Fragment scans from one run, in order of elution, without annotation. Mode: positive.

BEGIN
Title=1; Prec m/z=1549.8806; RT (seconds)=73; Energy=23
No.	Mass	Relative intensity
1	1054.658	0.58
2	848.485	0.52
3	764.493	0.50
4	699.110	0.49
5	667.129	0.51
6	640.360	0.54
7	635.399	0.49
8	615.220	0.45
9	509.144	0.55
10	284.629	0.61
11	276.082	0.56
12	202.089	1.00
13	202.066	0.85
END

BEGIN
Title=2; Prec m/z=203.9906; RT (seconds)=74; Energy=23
No.	Mass	Relative intensity
1	203.991	1.00
2	127.000	0.14
3	90.080	0.13
4	88.978	0.17
END

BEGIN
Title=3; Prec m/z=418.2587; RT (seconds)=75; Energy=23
No.	Mass	Relative intensity
1	392.760	0.53
2	361.832	0.59
3	295.724	0.63
4	258.957	0.54
5	243.066	0.58
6	242.036	0.52
7	202.089	1.00
8	134.952	0.61
9	116.979	0.62
10	72.915	0.61
11	59.065	0.56
END

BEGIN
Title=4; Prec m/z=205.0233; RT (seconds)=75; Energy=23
No.	Mass	Relative intensity
1	205.023	1.00
2	88.978	0.16
3	83.922	0.09
END

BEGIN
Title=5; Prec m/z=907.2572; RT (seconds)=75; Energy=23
No.	Mass	Relative intensity
1	767.169	0.74
2	624.510	0.75
3	612.437	0.60
4	604.614	0.62
5	430.092	0.77
6	429.091	0.80
7	394.106	0.71
8	356.071	0.67
9	355.070	1.00
10	288.849	0.69
11	268.236	0.54
12	208.237	0.56
13	196.116	0.64
14	160.856	0.59
END

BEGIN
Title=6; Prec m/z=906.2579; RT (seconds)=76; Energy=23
No.	Mass	Relative intensity
1	714.760	0.44
2	624.502	0.60
3	612.116	0.53
4	429.090	1.00
5	355.070	0.85
6	258.009	0.42
7	255.759	0.45
8	100.016	0.43
END

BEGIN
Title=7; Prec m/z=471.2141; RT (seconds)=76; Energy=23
No.	Mass	Relative intensity
1	471.214	1.00
2	398.754	0.14
3	320.275	0.16
4	299.245	0.15
5	202.089	0.27
6	116.138	0.16
7	88.978	0.15
END

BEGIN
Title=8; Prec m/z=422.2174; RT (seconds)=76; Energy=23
No.	Mass	Relative intensity
1	202.089	1.00
2	202.066	0.74
3	116.033	0.50
4	88.978	0.52
END

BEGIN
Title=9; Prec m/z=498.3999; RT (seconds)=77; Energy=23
No.	Mass	Relative intensity
1	302.184	0.17
2	216.780	0.18
3	202.078	1.00
4	180.872	0.17
5	112.987	0.17
6	111.015	0.15
7	94.883	0.15
8	91.862	0.15
END

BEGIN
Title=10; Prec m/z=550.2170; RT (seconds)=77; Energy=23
No.	Mass	Relative intensity
1	499.888	0.24
2	391.041	0.24
3	334.259	0.23
4	324.009	0.21
5	312.838	0.26
6	284.293	0.22
7	202.078	1.00
8	122.058	0.26
9	89.954	0.23
10	81.007	0.23
11	59.065	0.22
END

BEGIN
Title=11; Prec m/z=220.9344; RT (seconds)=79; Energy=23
No.	Mass	Relative intensity
1	202.078	1.00
2	165.054	0.17
3	110.067	0.18
4	90.977	0.65
END

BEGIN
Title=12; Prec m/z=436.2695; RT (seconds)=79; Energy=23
No.	Mass	Relative intensity
1	426.076	0.90
2	395.422	0.87
3	288.969	0.85
4	110.133	1.00
END

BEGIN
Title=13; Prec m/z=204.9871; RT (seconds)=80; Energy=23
No.	Mass	Relative intensity
1	204.987	1.00
2	129.915	0.13
3	101.871	0.11
4	99.045	0.11
5	88.978	0.15
6	58.017	0.15
7	54.083	0.13
END

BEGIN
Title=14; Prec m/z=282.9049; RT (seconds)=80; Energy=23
No.	Mass	Relative intensity
1	276.051	1.00
2	225.272	0.89
3	204.905	0.99
END

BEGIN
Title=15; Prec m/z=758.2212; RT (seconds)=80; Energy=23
No.	Mass	Relative intensity
1	503.108	0.50
2	429.089	0.62
3	415.037	0.52
4	359.029	0.41
5	355.070	0.46
6	299.061	1.00
7	295.104	0.11
8	281.050	0.39
9	239.095	0.16
10	225.043	0.09
11	221.085	0.20
12	202.089	0.10
13	167.056	0.10
14	149.045	0.13
END

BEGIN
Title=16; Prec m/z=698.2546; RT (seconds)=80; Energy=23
No.	Mass	Relative intensity
1	609.975	0.86
2	584.375	0.79
3	458.325	0.74
4	386.241	0.82
5	369.121	0.96
6	247.176	0.85
7	228.961	1.00
8	91.875	0.77
END

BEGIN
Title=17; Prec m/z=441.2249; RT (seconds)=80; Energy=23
No.	Mass	Relative intensity
1	441.224	1.00
2	252.031	0.04
3	228.963	0.04
4	181.174	0.04
5	61.052	0.03
END

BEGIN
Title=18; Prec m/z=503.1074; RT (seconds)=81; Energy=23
No.	Mass	Relative intensity
1	453.124	0.47
2	415.037	1.00
3	299.061	0.89
4	281.051	0.52
5	202.089	0.50
6	149.045	0.32
7	145.890	0.30
8	100.051	0.27
9	82.887	0.34
END

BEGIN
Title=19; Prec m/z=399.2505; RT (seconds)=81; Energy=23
No.	Mass	Relative intensity
1	202.066	1.00
2	147.133	0.47
3	136.165	0.50
4	99.089	0.46
5	88.978	0.58
END

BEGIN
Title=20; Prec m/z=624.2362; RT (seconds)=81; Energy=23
No.	Mass	Relative intensity
1	503.763	0.99
2	323.048	0.81
3	293.081	0.98
4	286.736	0.88
5	272.161	0.80
6	146.950	0.80
7	106.945	0.95
8	92.989	0.82
9	79.943	0.89
10	79.931	0.80
11	78.959	0.76
12	67.980	1.00
END

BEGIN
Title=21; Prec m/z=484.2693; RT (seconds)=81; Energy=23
No.	Mass	Relative intensity
1	484.275	1.00
2	202.089	0.43
3	79.917	0.25
4	53.067	0.25
END

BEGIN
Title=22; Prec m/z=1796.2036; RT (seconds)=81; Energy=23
No.	Mass	Relative intensity
1	1592.087	1.00
2	1011.936	0.97
3	957.625	0.89
4	794.535	0.83
5	788.510	0.95
6	178.365	0.82
7	172.572	0.76
8	165.937	0.96
9	153.651	0.81
END

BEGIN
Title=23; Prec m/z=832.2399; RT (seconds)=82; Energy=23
No.	Mass	Relative intensity
1	718.552	0.07
2	429.090	0.19
3	415.038	0.11
4	355.069	1.00
5	312.274	0.08
6	299.062	0.26
7	288.965	0.07
8	281.051	0.15
9	239.095	0.19
10	187.186	0.07
11	149.044	0.08
END

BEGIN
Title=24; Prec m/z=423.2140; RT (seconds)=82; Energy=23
No.	Mass	Relative intensity
1	423.214	1.00
2	311.642	0.05
3	228.968	0.07
4	164.496	0.05
5	98.136	0.05
6	77.407	0.04
7	73.223	0.05
8	72.224	0.05
9	64.641	0.05
END

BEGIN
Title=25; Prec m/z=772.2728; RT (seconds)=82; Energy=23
No.	Mass	Relative intensity
1	663.368	0.52
2	624.509	0.53
3	508.452	0.54
4	370.318	0.51
5	298.887	0.48
6	239.096	0.68
7	202.089	1.00
8	165.022	0.43
9	116.009	0.43
10	95.978	0.57
11	80.948	0.59
END

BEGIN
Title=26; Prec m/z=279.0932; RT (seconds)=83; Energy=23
No.	Mass	Relative intensity
1	279.093	1.00
2	141.859	0.04
3	137.916	0.04
4	55.033	0.04
END

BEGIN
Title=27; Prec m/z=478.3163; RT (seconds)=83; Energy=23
No.	Mass	Relative intensity
1	454.525	0.52
2	287.913	0.50
3	228.965	0.79
4	202.089	1.00
5	96.053	0.56
6	70.885	0.49
7	69.937	0.54
8	65.028	0.53
END

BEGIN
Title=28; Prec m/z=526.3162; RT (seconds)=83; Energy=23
No.	Mass	Relative intensity
1	454.075	0.81
2	322.925	1.00
3	143.944	0.89
4	83.952	0.79
END

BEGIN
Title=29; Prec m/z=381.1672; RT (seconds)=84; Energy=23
No.	Mass	Relative intensity
1	381.167	1.00
2	346.632	0.05
3	255.666	0.04
4	202.089	0.09
5	184.566	0.05
6	158.355	0.04
7	74.669	0.04
8	56.118	0.05
END

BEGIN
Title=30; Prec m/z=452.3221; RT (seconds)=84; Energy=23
No.	Mass	Relative intensity
1	321.101	0.92
2	228.116	0.83
3	158.166	1.00
4	152.120	0.98
END

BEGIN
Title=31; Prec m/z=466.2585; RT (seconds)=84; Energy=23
No.	Mass	Relative intensity
1	352.683	0.62
2	228.968	1.00
3	209.031	0.61
4	206.855	0.59
5	175.162	0.61
6	172.152	0.65
7	94.046	0.65
8	81.880	0.58
END

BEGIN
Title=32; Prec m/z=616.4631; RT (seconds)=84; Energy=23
No.	Mass	Relative intensity
1	511.042	0.92
2	472.787	0.96
3	399.875	0.86
4	395.440	0.82
5	395.262	1.00
6	316.658	0.85
7	263.074	0.82
8	231.929	0.77
END

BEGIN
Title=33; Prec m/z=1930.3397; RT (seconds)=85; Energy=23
No.	Mass	Relative intensity
1	1760.549	0.33
2	1084.468	0.35
3	1075.327	0.32
4	779.219	0.28
5	518.181	0.29
6	228.969	1.00
7	202.089	0.38
8	185.808	0.30
9	175.725	0.29
10	151.958	0.27
END

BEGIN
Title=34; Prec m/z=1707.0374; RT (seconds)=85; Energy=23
No.	Mass	Relative intensity
1	1702.884	0.65
2	1503.793	0.57
3	1499.965	0.65
4	1432.326	0.58
5	712.150	0.67
6	561.953	0.56
7	437.506	0.53
8	282.314	0.59
9	262.589	0.61
10	256.909	0.56
11	212.261	0.60
12	207.470	0.55
13	202.089	1.00
14	157.049	0.58
END

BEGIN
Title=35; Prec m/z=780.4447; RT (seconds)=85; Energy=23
No.	Mass	Relative intensity
1	606.569	0.31
2	604.573	0.16
3	548.610	0.72
4	546.614	0.63
5	490.652	0.51
6	488.655	0.80
7	432.695	0.57
8	430.696	1.00
9	428.700	0.53
10	372.739	0.40
11	370.741	0.23
12	314.780	0.22
13	256.821	0.25
14	254.824	0.22
END

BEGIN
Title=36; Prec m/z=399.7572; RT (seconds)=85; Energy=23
No.	Mass	Relative intensity
1	357.125	0.80
2	348.076	0.84
3	277.070	0.71
4	205.169	0.75
5	113.088	0.79
6	108.901	0.84
7	81.022	0.75
8	80.948	1.00
END

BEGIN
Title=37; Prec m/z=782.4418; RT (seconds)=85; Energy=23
No.	Mass	Relative intensity
1	608.565	0.25
2	606.570	0.26
3	550.609	0.46
4	548.610	0.78
5	546.614	0.32
6	492.650	0.29
7	490.652	0.86
8	488.656	0.46
9	434.689	0.24
10	432.694	1.00
11	430.696	0.83
12	374.735	0.24
13	372.738	0.26
14	256.821	0.30
END

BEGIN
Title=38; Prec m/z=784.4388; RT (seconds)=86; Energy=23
No.	Mass	Relative intensity
1	610.566	0.15
2	608.566	0.23
3	552.606	0.30
4	550.609	0.68
5	548.611	0.46
6	490.652	0.55
7	488.655	0.16
8	434.690	0.55
9	432.694	1.00
10	430.696	0.37
11	374.734	0.30
12	372.737	0.22
13	314.780	0.15
14	256.821	0.19
END

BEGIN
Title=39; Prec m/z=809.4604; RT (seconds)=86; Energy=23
No.	Mass	Relative intensity
1	608.565	0.34
2	575.631	0.33
3	550.609	0.43
4	548.611	0.49
5	517.672	0.30
6	490.651	1.00
7	488.655	0.41
8	459.711	0.60
9	457.716	0.34
10	432.694	0.75
11	430.698	0.39
12	374.736	0.28
13	372.738	0.35
14	256.822	0.41
END

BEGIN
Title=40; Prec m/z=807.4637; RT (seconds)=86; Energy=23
No.	Mass	Relative intensity
1	606.568	0.55
2	573.633	0.45
3	548.613	0.54
4	546.613	0.32
5	515.675	0.48
6	490.652	1.00
7	488.655	0.92
8	457.715	0.60
9	455.718	0.33
10	432.693	0.66
11	430.696	0.73
12	428.699	0.31
13	372.739	0.41
14	256.821	0.38
END

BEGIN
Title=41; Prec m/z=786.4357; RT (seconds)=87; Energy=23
No.	Mass	Relative intensity
1	610.565	0.29
2	552.605	0.50
3	550.609	0.71
4	548.611	0.29
5	492.650	0.73
6	490.653	0.34
7	436.687	0.43
8	434.690	1.00
9	432.693	0.67
10	376.733	0.26
11	374.735	0.27
12	258.818	0.25
13	256.821	0.29
14	228.965	0.21
END

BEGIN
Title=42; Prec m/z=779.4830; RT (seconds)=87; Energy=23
No.	Mass	Relative intensity
1	679.173	0.21
2	606.565	0.26
3	605.719	0.25
4	548.610	0.32
5	546.615	0.32
6	490.655	0.34
7	488.654	0.72
8	432.694	0.50
9	430.696	1.00
10	372.738	0.30
11	321.098	0.19
12	304.240	0.19
13	228.964	0.31
14	157.053	0.19
END

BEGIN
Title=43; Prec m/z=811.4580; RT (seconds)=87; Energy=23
No.	Mass	Relative intensity
1	610.562	0.40
2	608.566	0.47
3	550.608	0.69
4	548.611	0.34
5	519.668	0.35
6	517.671	0.66
7	490.651	1.00
8	461.708	0.38
9	459.710	0.97
10	457.715	0.38
11	434.692	0.61
12	432.693	0.65
13	374.736	0.50
14	256.822	0.47
END

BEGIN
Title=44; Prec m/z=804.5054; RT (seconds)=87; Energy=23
No.	Mass	Relative intensity
1	801.144	0.72
2	228.971	1.00
3	199.978	0.64
4	113.838	0.60
END

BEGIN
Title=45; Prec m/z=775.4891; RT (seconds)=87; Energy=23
No.	Mass	Relative intensity
1	420.849	0.57
2	403.415	0.46
3	385.839	0.49
4	202.089	1.00
5	166.981	0.56
6	85.120	0.54
END

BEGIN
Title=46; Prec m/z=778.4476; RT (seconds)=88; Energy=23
No.	Mass	Relative intensity
1	662.533	0.14
2	604.572	0.39
3	546.614	0.88
4	544.616	0.44
5	488.654	0.70
6	486.658	0.55
7	430.697	1.00
8	428.700	0.89
9	372.738	0.31
10	370.741	0.32
11	314.780	0.12
12	312.783	0.18
13	256.821	0.18
14	254.824	0.27
END

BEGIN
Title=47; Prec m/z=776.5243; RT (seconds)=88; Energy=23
No.	Mass	Relative intensity
1	602.576	0.25
2	544.618	0.64
3	486.658	0.59
4	459.713	0.17
5	457.716	0.21
6	430.697	0.24
7	428.699	1.00
8	374.737	0.20
9	372.738	0.25
10	370.742	0.32
11	254.824	0.22
12	228.971	0.22
13	202.089	0.28
14	131.845	0.16
END

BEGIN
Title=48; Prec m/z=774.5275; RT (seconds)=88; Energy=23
No.	Mass	Relative intensity
1	399.758	0.54
2	378.674	0.53
3	258.178	0.56
4	226.171	0.53
5	202.089	1.00
END

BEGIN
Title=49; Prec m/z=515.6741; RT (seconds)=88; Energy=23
No.	Mass	Relative intensity
1	474.441	0.59
2	394.098	0.68
3	368.412	0.57
4	281.842	0.74
5	256.820	1.00
6	206.759	0.72
7	187.800	0.58
8	160.168	0.62
9	80.948	0.79
10	61.035	0.59
END

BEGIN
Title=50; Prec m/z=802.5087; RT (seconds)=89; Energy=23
No.	Mass	Relative intensity
1	490.652	0.47
2	228.965	1.00
3	224.809	0.45
4	217.848	0.39
5	202.089	0.68
6	148.948	0.39
7	111.885	0.43
8	102.980	0.42
9	93.091	0.46
END

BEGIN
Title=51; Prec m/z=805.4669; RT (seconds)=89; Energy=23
No.	Mass	Relative intensity
1	604.573	0.46
2	573.633	0.42
3	546.616	0.46
4	515.674	0.44
5	513.674	0.36
6	488.655	1.00
7	486.658	0.65
8	457.716	0.54
9	455.719	0.53
10	430.696	0.71
11	428.700	0.71
12	372.739	0.52
13	370.742	0.50
14	254.824	0.37
END

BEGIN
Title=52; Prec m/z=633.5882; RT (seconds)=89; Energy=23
No.	Mass	Relative intensity
1	578.482	0.64
2	424.011	0.51
3	374.733	0.59
4	372.457	0.59
5	337.198	0.51
6	326.007	0.47
7	281.842	0.57
8	267.160	0.49
9	256.821	0.93
10	254.824	1.00
11	143.950	0.49
12	80.948	0.72
13	66.931	0.45
END

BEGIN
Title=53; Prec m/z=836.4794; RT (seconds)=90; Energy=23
No.	Mass	Relative intensity
1	689.550	0.34
2	635.585	0.43
3	550.607	0.58
4	519.669	0.51
5	517.672	1.00
6	515.674	0.58
7	490.653	0.58
8	459.714	0.66
9	457.717	0.49
10	432.694	0.59
11	401.755	0.43
12	374.735	0.37
13	228.967	0.65
14	202.089	0.51
END

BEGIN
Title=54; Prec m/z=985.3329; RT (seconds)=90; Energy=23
No.	Mass	Relative intensity
1	784.438	0.58
2	782.439	0.49
3	666.525	1.00
4	664.525	0.47
5	608.566	0.46
6	606.569	0.43
7	575.625	0.43
8	550.608	0.99
9	548.612	0.84
10	492.651	0.34
11	490.651	0.61
12	432.693	0.39
13	202.089	0.70
14	107.967	0.53
END

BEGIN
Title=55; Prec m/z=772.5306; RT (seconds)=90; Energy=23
No.	Mass	Relative intensity
1	686.966	0.88
2	624.494	0.82
3	569.964	0.94
4	498.411	0.72
5	464.306	0.87
6	455.718	1.00
7	228.962	0.92
8	178.057	0.70
9	142.846	0.74
10	84.047	0.74
END

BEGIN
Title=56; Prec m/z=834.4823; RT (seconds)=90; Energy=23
No.	Mass	Relative intensity
1	548.611	0.64
2	517.670	0.82
3	515.673	1.00
4	490.654	0.60
5	488.657	0.69
6	459.711	0.51
7	457.717	0.70
8	430.696	0.71
9	399.758	0.73
10	357.068	0.66
11	356.071	0.70
12	355.070	0.87
13	299.061	0.50
14	228.963	0.67
END

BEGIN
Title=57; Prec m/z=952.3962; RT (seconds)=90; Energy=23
No.	Mass	Relative intensity
1	662.531	0.67
2	633.590	0.68
3	606.569	0.86
4	546.615	0.72
5	544.617	0.71
6	517.671	0.96
7	488.655	0.75
8	486.663	0.72
9	430.697	0.65
10	210.084	0.68
11	202.089	1.00
12	108.063	0.67
13	107.967	0.94
14	99.948	0.63
END

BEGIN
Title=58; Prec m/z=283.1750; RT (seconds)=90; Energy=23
No.	Mass	Relative intensity
1	228.973	0.56
2	228.960	1.00
3	118.948	0.53
4	62.051	0.53
5	59.942	0.55
END

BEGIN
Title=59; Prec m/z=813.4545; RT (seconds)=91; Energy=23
No.	Mass	Relative intensity
1	552.605	0.46
2	550.613	0.35
3	519.667	0.36
4	492.650	1.00
5	463.706	0.35
6	459.712	0.34
7	434.691	0.52
8	374.735	0.45
9	256.822	0.29
10	230.162	0.36
11	221.821	0.30
12	202.089	0.58
13	138.911	0.29
END

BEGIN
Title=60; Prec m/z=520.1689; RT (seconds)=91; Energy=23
No.	Mass	Relative intensity
1	520.168	1.00
2	503.301	0.01
3	228.968	0.01
4	202.066	0.02
5	156.986	0.01
6	85.065	0.01
7	77.902	0.01
8	76.903	0.01
END

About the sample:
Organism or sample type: Homo sapiens
Instrument: Thermo Orbitrap Exploris 240
Study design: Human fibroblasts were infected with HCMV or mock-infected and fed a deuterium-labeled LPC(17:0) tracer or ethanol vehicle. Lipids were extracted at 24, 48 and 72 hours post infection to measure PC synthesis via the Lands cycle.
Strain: HFF-hTERT fibroblasts
Material: cultured fibroblast cells
Treatment: mock infection
Time: 48 hours post infection
This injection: infection status: Uninfected
Data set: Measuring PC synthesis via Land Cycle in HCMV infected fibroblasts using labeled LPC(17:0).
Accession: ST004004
